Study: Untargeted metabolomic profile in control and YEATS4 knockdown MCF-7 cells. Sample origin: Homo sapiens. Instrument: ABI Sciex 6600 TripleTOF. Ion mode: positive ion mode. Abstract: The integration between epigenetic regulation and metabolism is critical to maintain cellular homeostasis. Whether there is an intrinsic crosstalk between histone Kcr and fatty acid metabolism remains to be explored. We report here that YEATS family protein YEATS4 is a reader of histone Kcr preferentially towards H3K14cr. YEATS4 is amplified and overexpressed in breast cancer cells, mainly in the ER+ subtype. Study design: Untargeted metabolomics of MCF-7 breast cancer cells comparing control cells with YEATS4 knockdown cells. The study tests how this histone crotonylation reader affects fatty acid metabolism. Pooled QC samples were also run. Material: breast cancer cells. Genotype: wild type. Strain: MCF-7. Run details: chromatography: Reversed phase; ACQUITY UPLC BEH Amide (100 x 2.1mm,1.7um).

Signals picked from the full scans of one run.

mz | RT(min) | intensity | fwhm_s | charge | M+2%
1053.422 | 8.13 | 2.8e3 | 7 | - | -
1123.178 | 8.14 | 7.4e3 | 3 | - | -
1052.978 | 8.14 | 5.7e3 | 3 | - | -
991.278 | 8.14 | 5.3e3 | 5 | - | -
934.929 | 8.14 | 4.3e3 | 4 | - | -
935.150 | 8.14 | 3.2e3 | 3 | - | -
330.086 | 8.14 | 2.3e3 | 32 | - | -
703.375 | 8.14 | 1.6e3 | 4 | 3 | -
480.797 | 8.15 | 1.3e4 | 4 | 2 | -
837.470 | 8.15 | 2.6e3 | 3 | - | -
590.676 | 8.15 | 1.5e3 | 3 | - | -
1057.824 | 8.16 | 4.3e3 | 5 | - | -
1057.947 | 8.16 | 3.0e3 | 3 | - | -
628.104 | 8.16 | 2.5e3 | 3 | 2 | -
628.355 | 8.16 | 2.3e3 | 5 | - | -
885.511 | 8.16 | 1.8e3 | 3 | - | -
601.355 | 8.16 | 1.7e3 | 8 | - | -
822.464 | 8.17 | 4.6e3 | 3 | - | -
130.101 | 8.17 | 3.5e3 | 6 | - | -
1058.200 | 8.17 | 2.9e3 | 3 | - | -
587.762 | 8.17 | 2.4e3 | 3 | - | -
147.083 | 8.17 | 2.4e3 | 6 | - | -
245.064 | 8.17 | 2.0e3 | 20 | - | -
310.100 | 8.17 | 1.7e3 | 7 | - | -
237.205 | 8.17 | 1.7e3 | 28 | - | -
685.219 | 8.18 | 1.2e4 | 3 | - | -
706.113 | 8.18 | 1.1e4 | 4 | - | -
823.631 | 8.18 | 9.9e3 | 4 | - | -
617.974 | 8.18 | 9.5e3 | 4 | - | -
706.256 | 8.18 | 9.5e3 | 4 | - | -
618.097 | 8.18 | 8.1e3 | 4 | - | -
685.053 | 8.18 | 7.7e3 | 3 | 3 | -
685.558 | 8.18 | 6.8e3 | 3 | - | -
823.967 | 8.18 | 6.3e3 | 4 | - | -
618.225 | 8.18 | 5.8e3 | 4 | - | -
617.849 | 8.18 | 5.8e3 | 3 | 2 | -
587.331 | 8.18 | 5.7e3 | 3 | - | -
988.557 | 8.18 | 5.6e3 | 3 | - | -
988.156 | 8.18 | 5.5e3 | 4 | - | -
988.357 | 8.18 | 5.4e3 | 4 | - | -
706.542 | 8.18 | 5.4e3 | 3 | - | -
821.864 | 8.18 | 5.0e3 | 4 | - | -
822.064 | 8.18 | 4.8e3 | 3 | - | -
822.264 | 8.18 | 4.4e3 | 4 | - | -
744.765 | 8.18 | 3.4e3 | 3 | 3 | -
284.043 | 8.18 | 3.1e3 | 30 | - | -
684.885 | 8.18 | 3.1e3 | 4 | - | -
1027.330 | 8.18 | 2.8e3 | 5 | 2 | -
1027.073 | 8.18 | 2.7e3 | 4 | 2 | -
307.595 | 8.18 | 2.5e3 | 5 | - | -
822.665 | 8.18 | 2.3e3 | 3 | - | -
742.420 | 8.18 | 2.0e3 | 3 | - | -
183.519 | 8.18 | 2.0e3 | 5 | - | -
823.298 | 8.18 | 2.0e3 | 4 | - | -
831.789 | 8.19 | 1.5e4 | 5 | - | -
621.096 | 8.19 | 9.8e3 | 4 | - | -
706.398 | 8.19 | 7.5e3 | 4 | - | -
621.847 | 8.19 | 7.4e3 | 5 | - | -
997.945 | 8.19 | 6.5e3 | 5 | 1 | -
823.460 | 8.19 | 5.8e3 | 5 | 3 | -
831.455 | 8.19 | 5.5e3 | 4 | 1 | -
998.349 | 8.19 | 5.0e3 | 5 | - | -
617.724 | 8.19 | 4.2e3 | 3 | - | -
621.975 | 8.19 | 3.6e3 | 3 | - | -
735.108 | 8.19 | 3.0e3 | 2 | - | -
841.291 | 8.19 | 2.5e3 | 3 | - | -
987.750 | 8.19 | 2.5e3 | 3 | - | -
713.105 | 8.19 | 2.2e3 | 3 | - | -
735.238 | 8.19 | 2.1e3 | 3 | - | -
834.290 | 8.19 | 2.0e3 | 5 | 3 | -
706.685 | 8.19 | 2.0e3 | 3 | - | -
824.300 | 8.19 | 1.8e3 | 3 | - | -
844.289 | 8.19 | 1.7e3 | 3 | 2 | -
720.961 | 8.19 | 1.6e3 | 3 | - | -
1001.547 | 8.19 | 1.5e3 | 5 | - | -
1001.344 | 8.19 | 1.5e3 | 5 | 1 | -
994.152 | 8.20 | 1.6e4 | 5 | - | -
831.621 | 8.20 | 1.0e4 | 5 | 3 | -
993.149 | 8.20 | 1.0e4 | 5 | - | -
832.123 | 8.20 | 8.6e3 | 5 | - | -
887.716 | 8.20 | 7.4e3 | 5 | - | -
998.145 | 8.20 | 5.6e3 | 5 | - | -
997.746 | 8.20 | 4.6e3 | 5 | 1 | -
887.918 | 8.20 | 4.6e3 | 5 | - | -
998.550 | 8.20 | 3.3e3 | 6 | - | -
887.317 | 8.20 | 2.9e3 | 3 | 1 | -
631.371 | 8.20 | 2.8e3 | 3 | - | -
721.106 | 8.20 | 2.5e3 | 3 | - | -
715.390 | 8.20 | 2.5e3 | 5 | - | -
857.452 | 8.20 | 2.4e3 | 4 | - | -
735.939 | 8.20 | 2.4e3 | 5 | 1 | -
857.616 | 8.20 | 2.3e3 | 3 | 1 | -
740.272 | 8.20 | 2.1e3 | 4 | - | -
844.453 | 8.20 | 1.7e3 | 6 | 3 | -
883.522 | 8.21 | 8.7e3 | 4 | - | -
736.102 | 8.21 | 8.6e3 | 4 | 3 | -
883.323 | 8.21 | 8.4e3 | 5 | - | -
883.124 | 8.21 | 7.7e3 | 5 | 1 | -
736.274 | 8.21 | 7.4e3 | 6 | 3 | -
1103.899 | 8.21 | 7.1e3 | 5 | - | -
1054.388 | 8.21 | 6.9e3 | 3 | - | -
883.723 | 8.21 | 6.1e3 | 4 | - | -
887.515 | 8.21 | 5.3e3 | 4 | - | -
1103.650 | 8.21 | 4.5e3 | 5 | 2 | -
1104.400 | 8.21 | 3.8e3 | 4 | - | -
882.922 | 8.21 | 3.7e3 | 5 | 1 | -
888.121 | 8.21 | 3.5e3 | 4 | - | -
739.766 | 8.21 | 2.9e3 | 3 | 3 | -
1013.352 | 8.21 | 2.8e3 | 4 | - | -
712.248 | 8.21 | 2.6e3 | 4 | 1 | -
715.814 | 8.21 | 2.6e3 | 3 | - | -
796.255 | 8.21 | 2.5e3 | 3 | - | -
1109.147 | 8.21 | 2.3e3 | 5 | 2 | -
712.106 | 8.21 | 2.0e3 | 5 | - | -
1103.400 | 8.21 | 1.9e3 | 5 | - | -
1026.832 | 8.21 | 1.8e3 | 4 | - | -
1013.147 | 8.21 | 1.5e3 | 5 | - | -
1032.406 | 8.22 | 3.5e3 | 3 | - | -
663.715 | 8.22 | 2.7e3 | 3 | - | -
882.915 | 8.22 | 2.6e3 | 5 | - | -
712.400 | 8.22 | 2.1e3 | 5 | - | -
841.118 | 8.22 | 2.1e3 | 5 | - | -
796.054 | 8.22 | 1.7e3 | 3 | - | -
844.958 | 8.22 | 1.5e3 | 4 | - | -
189.141 | 8.24 | 5.2e3 | 8 | - | -
997.548 | 8.24 | 2.7e3 | 4 | - | -
631.089 | 8.24 | 2.3e3 | 5 | - | -
663.881 | 8.24 | 2.1e3 | 3 | - | -
129.106 | 8.24 | 1.7e3 | 19 | - | -
358.199 | 8.25 | 1.1e4 | 15 | 1 | -
830.959 | 8.25 | 2.3e3 | 5 | - | -
660.659 | 8.25 | 1.8e3 | 3 | - | -
657.126 | 8.27 | 1.6e3 | 6 | - | -
268.114 | 8.29 | 1.4e4 | 3 | - | -
279.696 | 8.29 | 2.0e3 | 11 | - | -
1170.466 | 8.31 | 6.3e3 | 2 | 1 | 20
1175.422 | 8.31 | 4.0e3 | 2 | 1 | -
570.827 | 8.31 | 2.1e3 | 4 | 2 | -
570.581 | 8.31 | 1.6e3 | 4 | - | -
128.074 | 8.32 | 3.1e3 | 70 | - | -
1095.336 | 8.32 | 1.5e3 | 3 | - | -
1194.469 | 8.32 | 1.5e3 | 4 | 1 | 23
364.217 | 8.35 | 5.3e3 | 4 | 1 | -
71.954 | 8.35 | 2.2e3 | 83 | - | -
250.102 | 8.35 | 3.6e3 | 58 | - | -
70.067 | 8.42 | 3.9e3 | 82 | - | -
298.108 | 8.42 | 2.2e3 | 21 | - | -
425.061 | 8.42 | 2.0e3 | 31 | - | -
487.232 | 8.42 | 1.9e3 | 8 | 1 | -
426.064 | 8.42 | 1.7e3 | 51 | - | -
159.001 | 8.42 | 1.6e3 | 71 | - | -
176.128 | 8.42 | 1.1e4 | 83 | - | -
116.074 | 8.42 | 6.3e3 | 84 | 1 | -
158.097 | 8.42 | 5.1e3 | 77 | - | -
671.026 | 8.42 | 3.7e3 | 3 | 3 | -
225.215 | 8.42 | 3.0e3 | 96 | - | -
347.896 | 8.42 | 2.1e3 | 9 | 3 | -
993.352 | 8.42 | 2.0e3 | 7 | - | -
401.158 | 8.42 | 1.7e3 | 59 | - | -
521.340 | 8.43 | 3.5e3 | 13 | 2 | -
373.259 | 8.45 | 2.6e3 | 8 | 1 | -
403.217 | 8.47 | 2.2e3 | 9 | 1 | -
260.207 | 8.50 | 1.2e4 | 7 | 1 | -
72.082 | 8.52 | 5.6e3 | 9 | - | -
1071.379 | 8.52 | 2.8e3 | 6 | 2 | -
952.340 | 8.52 | 2.1e3 | 8 | 3 | -
780.006 | 8.52 | 1.8e3 | 6 | - | -
714.674 | 8.53 | 7.5e3 | 7 | - | -
779.553 | 8.53 | 7.5e3 | 6 | - | -
714.840 | 8.53 | 5.6e3 | 7 | - | -
952.565 | 8.53 | 4.5e3 | 5 | - | -
857.609 | 8.53 | 3.8e3 | 5 | - | -
779.829 | 8.53 | 3.8e3 | 6 | - | -
715.007 | 8.53 | 3.4e3 | 6 | - | -
1071.509 | 8.53 | 2.9e3 | 5 | - | -
955.006 | 8.53 | 2.7e3 | 5 | - | -
659.931 | 8.53 | 2.6e3 | 3 | - | -
716.671 | 8.53 | 2.4e3 | 5 | - | -
859.809 | 8.53 | 2.4e3 | 6 | - | -
954.893 | 8.53 | 2.4e3 | 5 | 3 | -
1071.257 | 8.53 | 2.1e3 | 5 | 2 | -
781.823 | 8.53 | 1.8e3 | 6 | - | -
716.838 | 8.53 | 1.5e3 | 4 | - | -
779.644 | 8.55 | 6.2e3 | 8 | - | -
857.505 | 8.55 | 5.3e3 | 6 | - | -
1071.632 | 8.55 | 4.8e3 | 4 | - | -
952.451 | 8.55 | 3.9e3 | 5 | 3 | -
781.551 | 8.55 | 3.3e3 | 6 | - | -
952.898 | 8.55 | 3.0e3 | 5 | - | -
1074.380 | 8.55 | 2.4e3 | 5 | - | -
1074.254 | 8.55 | 2.2e3 | 4 | - | -
1072.008 | 8.55 | 1.5e3 | 5 | - | -
179.134 | 8.56 | 5.1e3 | 7 | 2 | -
400.163 | 8.57 | 5.9e3 | 59 | - | -
230.195 | 8.57 | 1.6e3 | 8 | - | -
485.328 | 8.61 | 7.9e3 | 6 | 1 | -
234.653 | 8.61 | 1.9e3 | 5 | 2 | -
343.247 | 8.63 | 3.1e3 | 10 | - | -
298.199 | 8.64 | 1.1e4 | 19 | 1 | -
268.114 | 8.67 | 2.3e3 | 3 | - | -
